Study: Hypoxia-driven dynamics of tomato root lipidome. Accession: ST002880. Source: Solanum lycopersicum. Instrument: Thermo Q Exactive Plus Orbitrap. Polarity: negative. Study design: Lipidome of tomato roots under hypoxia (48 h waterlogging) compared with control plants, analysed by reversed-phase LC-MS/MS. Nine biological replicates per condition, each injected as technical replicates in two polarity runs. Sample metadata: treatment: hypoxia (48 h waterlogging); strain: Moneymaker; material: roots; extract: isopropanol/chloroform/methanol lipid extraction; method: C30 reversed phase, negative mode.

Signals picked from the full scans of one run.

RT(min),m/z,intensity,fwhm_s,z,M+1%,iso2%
12.42,231.9312,1.5e5,36,-,-,-
12.42,146.9222,9.9e4,5,-,-,-
12.42,835.5585,7.4e4,9,1,49,-
12.43,112.9801,8.7e4,9,-,-,-
12.47,117.9349,2.5e5,3,-,-,-
12.48,121.0281,2.0e5,15,-,-,-
12.49,756.5630,1.2e5,7,1,48,14
12.49,707.4869,1.1e5,8,1,58,-
12.51,145.9224,3.5e5,18,-,-,-
12.51,859.5340,3.0e5,8,1,48,20
12.51,973.6104,2.6e5,6,1,51,19
12.51,142.9277,1.6e5,17,-,-,-
12.51,158.9896,6.7e4,15,-,-,-
12.54,113.9875,3.7e5,6,-,-,-
12.54,776.5447,1.4e5,12,1,55,20
12.54,112.9807,1.1e5,7,-,-,-
12.56,133.9223,1.8e5,21,-,-,-
12.56,113.0228,1.6e5,10,-,-,-
12.56,114.9326,1.2e5,21,-,-,-
12.57,595.4215,2.8e5,15,1,35,8
12.57,226.9780,2.4e5,16,1,6,-
12.57,663.4093,9.1e4,15,-,-,-
12.57,158.9895,7.9e4,3,-,-,-
12.59,145.9300,9.3e4,18,-,-,-
12.60,113.9875,4.3e5,6,-,-,-
12.60,709.3990,1.5e5,15,-,-,-
12.60,112.9877,9.7e4,28,-,-,-
12.60,130.9277,8.5e4,22,-,-,-
12.61,113.0233,1.5e5,1,-,-,-
12.61,112.9799,1.2e5,12,-,-,-
12.61,114.9884,8.5e4,25,-,-,-
12.62,156.9799,3.7e5,20,-,-,-
12.62,113.9248,2.5e5,20,-,-,-
12.62,145.0494,1.9e5,19,-,-,-
12.62,781.5472,6.7e4,8,-,-,-
12.63,116.9194,5.7e5,7,-,-,-
12.63,117.9272,3.1e5,32,-,-,-
12.63,683.4656,1.8e5,16,1,44,12
12.63,117.9177,1.6e5,14,-,-,-
12.63,786.5734,1.4e5,7,1,43,15
12.63,113.0223,1.3e5,3,-,-,-
12.63,220.8769,9.7e4,39,-,-,-
12.65,764.5229,1.2e5,11,-,-,-
12.65,136.8903,7.4e4,17,-,-,-
12.66,258.9006,2.9e5,12,-,-,-
12.66,133.9223,2.0e5,8,1,10,-
12.66,145.9300,1.1e5,10,-,-,-
12.66,200.8581,1.0e5,12,-,-,-
12.66,219.8780,9.5e4,37,-,-,-
12.66,216.8790,8.8e4,38,-,-,-
12.67,160.9172,1.1e5,18,-,-,-
12.67,739.5405,9.4e4,8,-,-,-
12.68,772.5133,2.4e5,10,1,45,13
12.69,101.9322,1.4e5,20,-,-,-
12.69,114.9326,1.3e5,11,-,-,-
12.71,212.9102,4.7e5,15,-,-,-
12.71,145.9224,4.3e5,14,1,10,-
12.71,117.9349,3.4e5,17,-,-,-
12.71,189.9202,3.1e5,19,-,-,-
12.71,121.0281,2.4e5,22,-,-,-
12.71,142.9277,2.2e5,14,-,-,-
12.71,793.5140,1.6e5,7,1,47,13
12.71,131.9143,1.1e5,16,-,-,-
12.71,158.9896,7.9e4,14,-,-,-
12.71,710.4019,7.5e4,14,1,36,-
12.72,752.5234,5.0e5,14,1,45,12
12.72,784.5134,2.2e5,11,1,55,-
12.72,160.9727,2.1e5,22,1,6,-
12.73,112.9883,1.1e5,20,-,-,-
12.73,567.4263,9.0e4,10,1,36,-
12.73,681.4195,7.8e4,8,1,33,-
12.75,113.0231,1.4e5,8,-,-,-
12.75,112.9803,1.1e5,8,-,-,-
12.76,774.5727,8.1e4,5,1,44,-
12.77,112.9461,1.0e5,8,-,-,-
12.77,248.9601,7.4e4,2,-,-,-
12.78,113.0234,1.2e5,2,-,-,-
12.83,100.9321,3.6e5,3,-,-,-
12.84,145.0494,2.0e5,3,-,-,-
12.85,173.0809,1.4e5,22,1,9,-
12.85,131.0336,1.3e5,109,-,-,-
12.85,103.0386,9.8e4,39,-,-,-
12.88,100.9321,3.0e5,4,-,-,-
12.92,764.5455,1.3e5,15,-,-,-
12.92,475.3790,9.1e4,22,1,33,-
12.94,100.9321,2.4e5,4,-,-,-
12.95,761.5247,1.2e5,20,1,23,-
12.97,756.5182,7.8e4,7,1,42,-
12.99,132.9222,4.0e5,3,-,-,-
13.01,116.9194,1.3e5,6,-,-,-
13.01,733.5028,9.0e4,7,1,38,-
13.04,689.4952,1.4e5,15,1,20,-
13.05,100.9321,2.9e5,6,-,-,-
13.05,891.5446,1.1e5,6,1,52,18
13.08,688.4920,4.3e5,9,-,-,-
13.08,116.9194,1.6e5,5,-,-,-
13.11,132.9221,6.2e5,13,-,-,-
13.13,786.5291,5.2e5,8,1,47,13
13.13,145.0494,1.6e5,5,-,-,-
13.13,146.9223,1.1e5,59,-,-,-
13.18,113.0233,1.0e5,3,-,-,-
13.19,790.5604,3.3e5,11,1,44,14
13.20,182.9877,8.4e4,23,-,-,-
13.21,112.9450,7.5e4,6,-,-,-
13.24,397.3685,3.8e5,12,1,28,5
13.24,642.5198,1.3e5,14,-,-,-
13.24,592.5286,1.0e5,9,1,42,-
13.24,565.5096,7.8e4,7,1,35,-
13.25,100.9321,4.8e5,7,-,-,-
13.25,574.5322,4.7e5,8,-,-,-
13.25,987.6258,2.2e5,8,1,54,19
13.25,600.5209,1.3e5,8,1,40,9
13.25,668.5085,6.6e4,14,1,34,17
13.27,159.9745,4.3e5,8,-,-,-
13.27,149.9357,3.2e5,19,-,-,-
13.27,145.9224,2.1e5,14,1,11,-
13.27,717.4713,1.9e5,16,1,41,10
13.29,113.9875,3.4e5,17,-,-,-
13.31,117.9349,1.8e5,11,-,-,-
13.31,226.9780,1.1e5,7,-,-,-
13.31,114.9326,7.8e4,14,-,-,-
13.31,116.9194,3.0e5,9,-,-,-
13.31,697.4814,1.4e5,18,1,44,-
13.31,786.5736,9.1e4,7,1,51,12
13.32,112.9457,1.0e5,6,-,-,-
13.33,580.4945,2.3e5,8,1,43,10
13.35,117.9349,1.9e5,20,-,-,-
13.36,101.9322,8.1e4,24,-,-,-
13.36,100.9321,5.7e5,8,-,-,-
13.37,116.9194,3.1e5,5,-,-,-
13.39,222.8776,1.3e5,27,-,-,-
13.42,807.5297,8.8e4,7,1,56,17
13.43,116.9194,2.8e5,6,-,-,-
13.45,797.6041,4.2e5,16,1,53,-
13.45,146.9222,1.0e5,4,-,-,-
13.45,220.8769,8.7e4,25,-,-,-
13.46,100.9321,5.5e5,5,-,-,-
13.46,134.8933,1.2e5,16,-,-,-
13.46,113.0231,8.9e4,8,-,-,-
13.46,862.5523,7.6e4,6,1,35,-
13.48,116.9194,2.7e5,2,-,-,-
13.48,219.8780,8.5e4,26,-,-,-
13.49,854.5918,1.2e5,14,-,-,-
13.51,116.9197,2.6e5,3,-,-,-
13.51,146.9224,8.9e4,3,-,-,-
13.51,714.4552,7.4e4,16,-,-,-
13.52,216.8790,7.3e4,28,-,-,-
13.56,116.9194,2.7e5,9,-,-,-
13.57,814.4335,9.0e4,15,1,58,23
13.57,113.0227,8.2e4,3,-,-,-
13.57,149.9356,2.5e5,7,-,-,-
13.58,146.9223,9.2e4,5,-,-,-
13.59,145.0494,1.8e5,33,-,-,-
13.59,134.8933,9.8e4,6,-,-,-
13.62,112.9800,6.9e4,5,-,-,-
13.65,113.0228,1.1e5,5,-,-,-
13.67,116.9194,2.0e5,8,-,-,-
13.68,742.5302,2.9e5,12,-,-,-
13.68,748.5213,2.3e5,15,-,-,-
13.69,113.9875,2.5e5,4,-,-,-
13.70,747.5181,5.1e5,15,-,-,-
13.70,702.5079,1.3e5,12,1,41,-
13.70,112.9799,8.7e4,7,-,-,-
13.70,112.9458,7.2e4,5,-,-,-
13.72,145.0494,1.7e5,3,-,-,-
13.74,113.0236,6.9e4,3,-,-,-
13.75,773.5337,5.1e5,14,1,47,14
13.75,100.9321,3.4e5,4,-,-,-
13.75,113.0228,1.1e5,6,-,-,-
13.78,146.9224,1.1e5,15,-,-,-
13.80,861.5496,4.6e5,8,1,49,15
13.80,975.6258,2.9e5,14,1,56,19
13.80,112.9803,7.8e4,10,-,-,-
13.81,117.9349,1.5e5,9,-,-,-
13.82,800.5448,8.2e4,17,1,48,-
13.86,134.8933,2.5e5,13,-,-,-
13.86,112.9804,7.9e4,6,-,-,-
13.87,987.6260,9.2e4,9,1,72,-
13.88,116.9194,4.0e5,9,-,-,-
13.88,136.8903,7.7e4,14,-,-,-
13.90,112.9798,8.1e4,6,-,-,-
13.92,112.9460,9.9e4,1,-,-,-
13.92,113.9875,3.5e5,11,-,-,-
13.93,146.9221,9.7e4,5,-,-,-
13.95,849.5496,3.6e5,9,1,47,14
13.96,112.9799,1.1e5,7,-,-,-
13.98,149.9357,3.2e5,42,-,-,-
13.98,117.9349,3.1e5,13,-,-,-
13.98,121.0281,2.4e5,176,-,-,-
13.98,146.9222,1.1e5,15,-,-,-
13.98,158.9897,9.5e4,71,-,-,-
13.98,708.5456,9.5e4,6,-,-,-
14.00,145.0494,1.9e5,19,-,-,-
14.00,837.5732,9.1e4,6,1,58,20
14.04,766.5392,3.2e5,8,1,44,12
14.04,786.5291,4.7e5,11,1,46,13
14.04,112.9449,1.3e5,13,-,-,-
14.05,212.9102,4.6e5,31,-,-,-
14.05,685.4813,2.9e5,20,1,43,-
14.05,160.9173,8.3e4,36,-,-,-
14.06,117.9349,2.9e5,3,-,-,-
14.06,145.9300,9.5e4,16,-,-,-
14.07,145.9224,3.8e5,43,-,-,-
14.07,226.9780,2.8e5,12,-,-,-
14.07,113.0227,1.9e5,13,-,-,-
14.07,133.9223,1.7e5,26,-,-,-
14.07,258.9006,1.4e5,28,-,-,-
14.07,101.9322,1.1e5,36,-,-,-
14.08,100.9245,9.8e4,22,-,-,-
14.09,112.9895,7.1e4,18,-,-,-
14.10,103.0386,1.0e5,60,-,-,-
14.11,117.9349,2.8e5,3,-,-,-
14.12,112.9804,1.2e5,18,-,-,-
14.13,116.9194,4.7e5,2,-,-,-
14.13,594.5104,7.1e4,7,1,46,-
14.13,113.0236,1.1e5,4,-,-,-
14.15,116.9195,4.2e5,7,-,-,-
14.15,113.0227,1.4e5,6,-,-,-
14.15,117.9349,2.5e5,7,-,-,-
14.15,447.3843,1.4e5,12,-,-,-
14.22,735.5183,5.1e5,15,1,43,-
14.23,451.4155,1.1e5,10,1,31,-
14.24,146.9222,9.8e4,4,-,-,-
14.25,116.9195,3.3e5,6,-,-,-
14.29,112.9459,1.1e5,11,-,-,-
14.30,954.6590,1.2e5,12,1,63,-
14.30,146.9223,1.1e5,5,-,-,-
14.31,145.0494,1.7e5,14,-,-,-
14.33,116.9194,3.5e5,2,-,-,-
14.33,567.3819,1.5e5,10,1,40,34
14.33,773.5338,1.4e5,8,1,52,-
14.33,778.5602,1.2e5,11,1,48,14
14.33,112.9446,8.8e4,3,-,-,-
14.35,702.5079,5.2e5,8,1,40,11
14.35,116.9194,3.4e5,4,-,-,-
14.35,766.5391,6.9e4,8,-,-,-
14.37,113.0227,1.4e5,7,-,-,-
14.38,117.9349,2.2e5,10,-,-,-
14.41,113.9875,4.2e5,5,-,-,-
14.41,112.9798,1.3e5,6,-,-,-
14.41,754.5391,4.2e5,9,1,43,14
14.42,799.5577,3.0e5,12,1,48,13
14.42,582.5102,8.6e4,12,-,-,-
14.43,112.9455,1.3e5,5,-,-,-
14.44,103.0386,1.1e5,23,-,-,-
14.45,650.4977,7.5e4,7,-,-,-
14.46,761.5337,2.5e5,14,1,48,13
14.46,112.9461,9.9e4,7,-,-,-
14.48,112.9802,1.2e5,13,-,-,-
14.49,112.9449,1.3e5,3,-,-,-
14.50,100.9321,5.0e5,7,-,-,-
14.50,116.9194,2.8e5,10,-,-,-
14.50,431.3528,2.2e5,12,1,28,-
14.50,117.9349,1.7e5,5,-,-,-
14.50,842.5915,2.4e5,12,1,53,17
14.50,112.9802,1.2e5,6,-,-,-
14.50,146.9224,1.1e5,22,-,-,-
14.51,113.0230,1.5e5,7,-,-,-
14.53,807.5853,1.0e5,14,-,-,-
14.54,601.3431,1.6e5,11,1,38,57
14.55,145.9224,1.9e5,3,1,9,-
14.55,113.0238,1.0e5,5,-,-,-
14.57,116.9194,2.3e5,3,-,-,-
14.57,112.9802,9.9e4,9,-,-,-
14.62,825.5734,3.2e5,12,1,51,16
14.62,963.6259,2.5e5,13,1,56,18
14.62,637.4683,1.0e5,10,1,39,-
14.62,705.4558,9.6e4,8,1,56,14
14.65,113.0226,1.5e5,4,-,-,-
14.70,100.9321,5.3e5,6,-,-,-
14.70,113.9875,4.0e5,12,-,-,-
14.70,116.9194,2.8e5,11,-,-,-
14.70,248.9601,1.7e5,19,-,-,-
14.70,112.9802,1.2e5,12,-,-,-
14.72,146.9222,9.2e4,2,-,-,-
14.75,479.3739,2.3e5,12,1,37,-
14.75,533.2940,7.5e4,10,-,-,-
14.76,436.3780,8.0e4,12,-,-,-
14.78,145.0494,1.8e5,9,-,-,-
14.79,100.9321,4.6e5,4,-,-,-
14.79,990.6453,1.1e5,13,1,30,-
14.81,989.6416,1.9e5,8,-,-,-
14.81,146.9221,1.1e5,2,-,-,-
14.81,549.3679,9.4e4,18,-,-,-
14.84,117.9349,2.6e5,18,-,-,-
14.86,112.9457,1.5e5,11,-,-,-
14.86,690.5078,1.2e5,7,1,45,-
14.87,112.9802,1.4e5,10,-,-,-
14.88,116.9194,5.2e5,10,-,-,-
14.88,117.9349,3.3e5,2,-,-,-
14.90,226.9780,4.9e5,9,-,-,-
14.90,812.5448,3.3e5,10,1,51,-
14.90,593.3514,3.2e5,9,-,-,-
14.90,117.9272,3.1e5,13,1,9,-
14.90,142.9277,2.0e5,14,-,-,-
14.90,145.9300,1.1e5,13,-,-,-
14.90,160.9172,1.0e5,10,-,-,-
14.90,118.9254,9.0e4,12,-,-,-
14.91,189.9202,3.1e5,16,-,-,-
14.91,138.0184,1.1e5,90,-,-,-
14.91,131.9143,9.0e4,15,1,14,-
14.91,216.8790,8.8e4,31,-,-,-
14.91,673.4809,7.6e4,12,-,-,-
14.92,118.9228,1.5e5,11,-,-,-
14.92,134.8933,1.3e5,7,-,-,-
14.93,145.9224,4.8e5,13,1,12,-
14.93,133.9223,2.1e5,13,-,-,-
14.93,258.9006,2.0e5,6,-,-,-
14.93,113.0236,1.7e5,5,-,-,-
14.93,112.9801,1.4e5,8,-,-,-
14.93,200.8581,7.9e4,6,-,-,-
14.94,113.9248,2.4e5,12,-,-,-
14.94,594.3540,1.4e5,10,-,-,-
14.94,101.9322,1.4e5,11,-,-,-
14.94,114.9326,1.3e5,15,-,-,-
14.94,130.9277,8.6e4,13,-,-,-
14.95,116.9195,5.6e5,5,1,7,-
14.95,100.9245,1.4e5,11,1,7,-
14.95,160.9781,8.1e4,11,-,-,-
14.95,213.9101,7.8e4,10,-,-,-
14.96,749.5336,1.5e5,8,1,46,17
14.96,220.8769,1.0e5,20,-,-,-
14.99,112.9802,1.3e5,13,-,-,-
15.00,770.5706,9.9e4,9,-,-,-
15.00,145.0494,1.8e5,21,-,-,-
15.00,792.5761,1.7e5,13,-,-,-
15.01,113.0228,1.6e5,4,-,-,-
15.02,754.5392,1.2e5,12,-,-,-
15.02,793.5794,7.8e4,13,-,-,-
15.05,146.9223,1.1e5,14,-,-,-
15.08,756.5541,7.7e4,12,1,49,-
15.09,100.9321,4.6e5,3,-,-,-
15.13,113.0231,1.2e5,4,-,-,-
15.16,100.9321,3.8e5,5,-,-,-
15.16,856.6071,1.7e5,16,-,-,-
15.16,112.9454,1.0e5,2,-,-,-
15.19,857.6107,8.9e4,14,-,-,-
15.20,584.5258,4.7e5,11,1,44,8
15.20,652.5133,3.9e5,12,1,38,-
15.20,116.9194,2.4e5,10,-,-,-
15.20,990.6449,1.6e5,7,-,-,-
15.20,583.4731,1.4e5,28,-,-,-
15.20,112.9805,1.1e5,14,-,-,-
15.22,813.5760,7.1e4,11,-,-,-
15.23,989.6416,2.6e5,9,-,-,-
15.24,113.9875,3.8e5,9,-,-,-
15.24,113.0229,1.6e5,6,-,-,-
15.24,698.5042,8.3e4,7,-,-,-
15.24,158.9898,6.9e4,14,-,-,-
15.26,117.9349,1.9e5,5,-,-,-
15.27,145.0494,1.7e5,11,-,-,-
15.30,146.9225,1.1e5,16,-,-,-
15.32,864.5690,6.7e4,13,-,-,-
15.32,623.5045,1.4e5,10,1,47,15
15.33,112.9802,1.0e5,12,-,-,-
15.34,863.5653,1.4e5,11,-,-,-
15.34,113.0238,9.7e4,5,-,-,-
15.35,248.9602,2.9e5,13,-,-,-
15.36,113.9875,4.1e5,10,-,-,-
15.36,113.0226,1.5e5,4,-,-,-
15.36,112.9445,1.0e5,5,-,-,-
15.38,977.6416,8.1e4,13,1,59,22
15.38,116.9194,5.0e5,13,-,-,-
15.40,146.9223,9.9e4,165,-,-,-
15.42,342.8549,8.5e4,17,-,-,-
15.44,117.9349,3.9e5,14,-,-,-
15.44,134.8933,2.5e5,8,-,-,-
15.44,145.0494,1.9e5,6,-,-,-
15.44,261.9141,7.7e4,10,-,-,-
15.44,341.8572,7.4e4,14,-,-,-
15.45,142.9277,2.2e5,7,-,-,-
15.45,113.0234,1.6e5,5,-,-,-
15.45,117.9177,1.5e5,11,-,-,-
15.48,112.9803,1.3e5,15,-,-,-
15.48,259.9004,8.9e4,12,-,-,-
15.49,116.9195,6.0e5,17,-,-,-
15.51,113.9875,5.0e5,7,-,-,-
15.51,113.0233,1.8e5,3,-,-,-
15.51,476.3825,9.3e4,12,-,-,-
15.52,844.6071,3.5e5,11,1,50,16
15.54,475.3791,2.5e5,11,-,-,-
15.54,145.0494,1.7e5,5,-,-,-
15.54,112.9462,1.3e5,4,-,-,-
15.54,814.6056,7.2e4,12,1,49,-
15.56,112.9802,1.4e5,7,-,-,-
15.56,100.9245,1.2e5,23,1,8,-
15.57,113.0223,1.3e5,3,-,-,-
15.57,112.9806,1.5e5,7,-,-,-
15.57,699.4971,1.0e5,49,-,-,-
15.58,112.9450,1.6e5,4,-,-,-
15.58,158.9896,1.1e5,34,-,-,-
15.59,113.9875,5.0e5,10,-,-,-
15.60,149.9357,3.3e5,83,-,-,-
15.62,117.9349,3.4e5,5,-,-,-
15.62,749.5337,2.1e5,13,1,47,14
15.63,956.6747,4.0e5,11,1,63,25
15.64,112.9799,1.3e5,8,-,-,-
15.64,738.5070,8.0e4,10,1,52,16
15.65,642.5465,2.3e5,15,-,-,-
15.67,113.0221,1.0e5,1,-,-,-
